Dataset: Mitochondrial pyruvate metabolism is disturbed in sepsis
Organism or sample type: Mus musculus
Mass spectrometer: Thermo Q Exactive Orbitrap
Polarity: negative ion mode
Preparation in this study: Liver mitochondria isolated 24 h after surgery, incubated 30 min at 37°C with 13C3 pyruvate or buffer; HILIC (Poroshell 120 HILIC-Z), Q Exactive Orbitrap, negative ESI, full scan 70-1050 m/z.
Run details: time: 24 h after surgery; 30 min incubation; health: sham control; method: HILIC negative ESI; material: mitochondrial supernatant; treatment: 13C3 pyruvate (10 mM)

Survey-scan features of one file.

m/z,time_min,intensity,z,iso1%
427.317,30.44,6.6e6,1,24
139.076,30.44,1.0e6,-,-
272.222,30.44,7.4e5,-,-
254.370,30.45,3.3e6,-,-
403.272,30.45,8.4e5,-,-
393.293,30.45,3.1e5,-,-
228.215,30.45,1.0e6,-,-
286.237,30.45,7.0e5,-,-
393.268,30.45,3.5e5,-,-
366.311,30.46,4.1e5,-,-
353.315,30.47,6.6e5,-,-
466.437,30.47,3.1e5,-,-
295.238,30.47,3.0e5,-,-
402.304,30.48,4.6e5,-,-
398.309,30.48,3.5e5,-,-
158.119,30.49,1.0e7,1,9
248.201,30.50,1.0e6,-,-
413.373,30.51,6.2e6,1,27
284.241,30.51,8.3e5,-,-
512.407,30.51,3.1e5,-,-
497.359,30.52,3.3e5,-,-
405.303,30.54,6.7e6,1,22
240.233,30.54,1.1e6,-,-
501.354,30.54,8.9e5,1,25
417.322,30.54,6.0e5,-,-
314.391,30.54,4.9e5,-,-
283.238,30.55,4.8e6,-,-
392.290,30.55,2.9e6,-,-
340.284,30.55,6.3e5,-,-
484.411,30.55,3.6e5,-,-
426.369,30.57,6.5e5,-,-
819.592,30.57,6.2e5,-,-
586.646,30.57,3.8e5,-,-
526.459,30.58,2.2e6,1,33
254.364,30.58,4.8e5,-,-
212.080,30.59,4.5e5,-,-
373.269,30.59,3.1e5,-,-
252.358,30.60,2.0e6,-,-
353.279,30.60,1.5e6,1,24
209.142,30.60,3.6e5,-,-
349.284,30.61,3.1e5,-,-
227.201,30.62,8.6e6,1,15
507.380,30.62,3.6e5,-,-
408.358,30.63,8.9e5,1,26
415.352,30.63,6.5e5,-,-
212.070,30.63,5.1e5,-,-
469.383,30.63,4.2e5,-,-
242.220,30.63,3.2e5,-,-
172.098,30.65,3.2e6,-,-
424.342,30.65,2.0e6,-,-
369.274,30.65,1.5e6,-,-
452.337,30.65,3.6e5,-,-
325.077,30.66,2.2e6,-,-
364.320,30.66,3.8e5,-,-
468.380,30.67,1.4e6,-,-
327.073,30.67,3.1e5,-,-
241.217,30.68,1.5e6,-,-
385.098,30.68,1.0e6,1,19
285.253,30.68,4.0e5,-,-
454.372,30.68,3.4e5,-,-
486.390,30.68,9.4e5,-,-
338.268,30.68,7.5e5,-,-
425.345,30.68,5.5e5,-,-
429.396,30.70,6.4e5,-,-
212.080,30.70,4.2e5,-,-
370.277,30.70,4.0e5,-,-
326.076,30.70,3.7e5,-,-
499.338,30.71,6.4e5,-,-
417.332,30.72,3.0e6,1,23
353.268,30.72,8.6e5,1,22
530.369,30.72,8.1e5,1,25
423.358,30.72,7.3e5,1,37
465.405,30.72,5.0e5,-,-
483.380,30.74,2.9e6,1,29
403.316,30.74,9.4e5,1,25
355.294,30.75,7.5e6,1,21
254.248,30.75,2.7e6,1,18
324.253,30.75,5.6e5,-,-
299.269,30.76,1.5e6,1,21
239.059,30.76,5.7e5,-,-
318.242,30.77,3.8e6,1,22
554.454,30.79,4.0e5,-,-
297.242,30.79,3.1e5,-,-
473.282,30.81,5.2e6,1,29
212.080,30.81,4.0e5,-,-
479.348,30.82,3.5e5,-,-
382.294,30.83,3.7e6,-,-
409.342,30.83,1.1e6,-,-
212.070,30.84,5.4e5,-,-
519.380,30.84,3.3e5,-,-
412.269,30.84,3.3e5,-,-
444.343,30.86,1.6e6,1,21
384.321,30.86,9.1e5,1,24
383.298,30.86,8.2e5,-,-
283.274,30.86,4.6e5,-,-
359.289,30.87,1.3e6,1,21
299.200,30.89,3.8e5,-,-
411.358,30.89,3.6e5,-,-
471.380,30.90,7.2e5,-,-
299.258,30.91,3.5e5,-,-
